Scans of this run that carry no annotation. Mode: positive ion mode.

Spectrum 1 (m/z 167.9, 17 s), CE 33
84.0	72
121.0	700
122.1	260
123.1	61
125.1	57
131.1	55
135.0	63
138.9	165
140.1	190
149.0	579
149.9	999
151.0	699
168.0	47

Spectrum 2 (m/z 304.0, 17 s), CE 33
199.2	204
286.7	999

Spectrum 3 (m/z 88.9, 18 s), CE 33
60.9	162
88.8	999

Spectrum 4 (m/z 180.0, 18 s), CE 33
132.1	101
133.0	461
134.0	498
135.0	119
150.9	44
161.0	113
162.1	199
163.0	999

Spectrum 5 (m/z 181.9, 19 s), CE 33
133.1	539
134.0	999
135.1	407
136.1	48
163.0	75
163.9	209
165.0	46

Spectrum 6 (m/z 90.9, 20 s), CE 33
60.9	20
61.9	19
72.8	136
90.9	999

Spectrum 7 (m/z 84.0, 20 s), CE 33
83.0	53
83.9	999

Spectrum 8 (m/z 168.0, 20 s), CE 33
83.9	64
120.9	383
122.0	170
123.1	60
139.1	83
140.1	102
149.1	363
150.0	999
151.0	494
167.8	45

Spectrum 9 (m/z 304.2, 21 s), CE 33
199.0	169
286.9	999

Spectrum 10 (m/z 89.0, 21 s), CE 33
60.9	160
88.9	999

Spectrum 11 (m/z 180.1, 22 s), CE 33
132.1	93
133.0	490
134.1	580
135.1	171
151.0	52
160.9	123
161.9	167
163.0	999

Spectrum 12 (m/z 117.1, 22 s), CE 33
60.9	414
69.8	110
71.8	86
73.9	116
74.8	69
83.9	999
84.8	179
87.8	112
88.9	75
97.9	160
99.0	418
99.9	196
117.1	827

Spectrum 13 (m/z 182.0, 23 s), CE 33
133.0	469
133.9	999
134.9	392
136.1	61
163.2	96
164.0	191
165.1	48

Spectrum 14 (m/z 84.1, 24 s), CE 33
82.8	31
83.8	999

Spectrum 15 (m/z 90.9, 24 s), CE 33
60.8	14
61.8	13
72.9	116
91.0	999

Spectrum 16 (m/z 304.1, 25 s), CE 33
199.0	175
286.7	999

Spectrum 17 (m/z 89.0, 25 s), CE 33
60.8	196
71.0	9
88.9	999

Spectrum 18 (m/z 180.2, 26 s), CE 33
132.0	63
133.1	711
134.0	999
135.1	205
151.0	47
161.0	85
162.1	180
162.9	901

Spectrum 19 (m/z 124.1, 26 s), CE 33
67.8	58
106.1	72
107.0	999
123.8	565

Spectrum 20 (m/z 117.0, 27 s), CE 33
58.9	43
60.9	336
69.9	92
72.0	66
73.0	42
74.0	78
74.9	67
84.0	999
85.0	177
87.9	103
97.9	133
98.9	345
100.0	186
116.9	684

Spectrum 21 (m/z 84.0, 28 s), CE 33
83.8	999

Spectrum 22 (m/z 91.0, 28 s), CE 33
60.9	17
72.9	124
90.9	999

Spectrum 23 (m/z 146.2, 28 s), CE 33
71.9	436
74.9	221
112.0	125
126.9	50
129.1	999
146.1	64

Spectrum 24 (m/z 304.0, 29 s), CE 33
199.0	231
286.3	103
286.9	999

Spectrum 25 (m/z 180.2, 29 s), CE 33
132.1	116
133.0	859
134.0	999
135.0	222
151.0	49
161.0	101
162.0	190
163.1	999

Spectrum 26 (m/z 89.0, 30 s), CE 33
60.8	171
88.9	999

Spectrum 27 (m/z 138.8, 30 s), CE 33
69.0	86
94.9	50
120.8	999
129.6	82
139.0	225

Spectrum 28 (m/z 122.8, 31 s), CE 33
104.0	66
104.9	999
123.0	246

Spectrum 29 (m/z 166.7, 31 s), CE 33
121.0	75
134.9	132
139.1	41
148.8	999
166.9	53

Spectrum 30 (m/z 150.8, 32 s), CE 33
123.0	104
131.9	108
132.8	999
151.0	108

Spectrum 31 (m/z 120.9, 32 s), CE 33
102.8	999

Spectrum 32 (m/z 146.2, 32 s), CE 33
71.9	451
74.9	228
112.1	142
115.0	44
129.0	999
146.1	41

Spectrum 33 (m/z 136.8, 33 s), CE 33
88.8	196
89.9	111
90.9	70
92.8	534
93.9	40
94.9	61
107.0	34
107.9	150
109.0	166
117.8	784
118.9	233
137.0	999

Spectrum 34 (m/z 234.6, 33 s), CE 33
84.9	92
163.1	63
184.1	117
188.1	181
189.1	502
191.1	54
202.0	104
203.0	135
206.1	49
207.0	190
215.9	999
216.9	911
220.9	65
234.9	390

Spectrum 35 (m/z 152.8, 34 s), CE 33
107.9	97
109.0	64
123.9	166
125.0	88
133.9	999
134.9	552
143.4	105
152.8	128

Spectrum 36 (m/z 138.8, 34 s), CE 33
68.8	178
83.0	70
92.9	870
94.3	89
95.0	72
97.0	47
108.9	64
110.9	176
119.8	272
120.9	999
129.5	512
130.2	80
139.1	713

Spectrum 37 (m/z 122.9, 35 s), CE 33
104.4	133
105.0	999
123.0	87

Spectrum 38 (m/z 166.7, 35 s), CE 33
134.9	153
148.8	999
166.7	56

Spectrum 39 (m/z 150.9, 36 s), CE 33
123.0	56
132.0	176
132.8	999
151.0	86

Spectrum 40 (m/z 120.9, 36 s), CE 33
102.2	101
102.8	999
120.9	41

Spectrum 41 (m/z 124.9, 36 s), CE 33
105.7	111
106.9	576
124.8	999

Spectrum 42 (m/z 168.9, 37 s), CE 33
122.9	999

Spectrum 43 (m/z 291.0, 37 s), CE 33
206.9	999

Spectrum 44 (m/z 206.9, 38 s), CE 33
122.8	999

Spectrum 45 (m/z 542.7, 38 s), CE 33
290.8	211
374.6	83
458.0	117
458.6	999

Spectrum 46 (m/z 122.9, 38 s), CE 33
104.0	6
122.7	999

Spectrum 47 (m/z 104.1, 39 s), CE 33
103.9	999

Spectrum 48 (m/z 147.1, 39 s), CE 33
129.9	999

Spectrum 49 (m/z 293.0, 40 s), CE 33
106.0	60
130.0	95
147.0	999

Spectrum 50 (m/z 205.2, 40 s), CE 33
169.1	66
170.1	393
186.1	115
187.1	999

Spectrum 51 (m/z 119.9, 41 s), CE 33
73.9	846
101.9	999
120.0	534

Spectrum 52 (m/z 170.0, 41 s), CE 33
56.0	46
73.8	333
77.9	918
101.9	70
123.1	79
133.9	70
141.0	75
151.1	185
152.1	999
153.1	68

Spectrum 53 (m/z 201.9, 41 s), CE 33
113.0	61
129.1	202
130.0	68
131.0	209
141.0	92
145.1	254
147.0	97
155.1	179
156.1	169
157.0	112
159.2	158
161.1	135
165.4	58
169.0	253
170.0	210
173.2	211
174.3	161
183.0	873
183.9	540
185.0	999
193.7	71
202.2	65

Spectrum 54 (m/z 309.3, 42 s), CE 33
273.1	225
291.2	999

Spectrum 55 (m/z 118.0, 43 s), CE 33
87.0	117
100.0	430
101.0	40
117.9	999

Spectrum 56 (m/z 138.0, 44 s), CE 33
90.9	37
93.0	7
108.9	20
118.9	101
119.9	12
138.0	999

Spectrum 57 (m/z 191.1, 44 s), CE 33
61.9	202
173.1	999
174.1	292

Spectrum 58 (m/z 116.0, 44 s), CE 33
69.8	383
115.9	999

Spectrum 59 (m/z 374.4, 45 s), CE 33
170.0	97
338.4	387
339.2	999
357.0	66

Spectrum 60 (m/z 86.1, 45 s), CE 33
85.1	32
85.9	999

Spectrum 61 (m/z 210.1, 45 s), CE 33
193.0	999

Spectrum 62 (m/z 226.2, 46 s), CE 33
102.9	212
123.9	999
125.0	60

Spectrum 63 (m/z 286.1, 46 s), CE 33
123.8	999
251.1	71
268.9	43

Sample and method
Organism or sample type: Nicotiana tabacum
Strain: White Burley
Method: LC-MS positive ion mode, Thermo LTQ
Material: leaf
Project: M-CMV infected Nicotiana tabacum
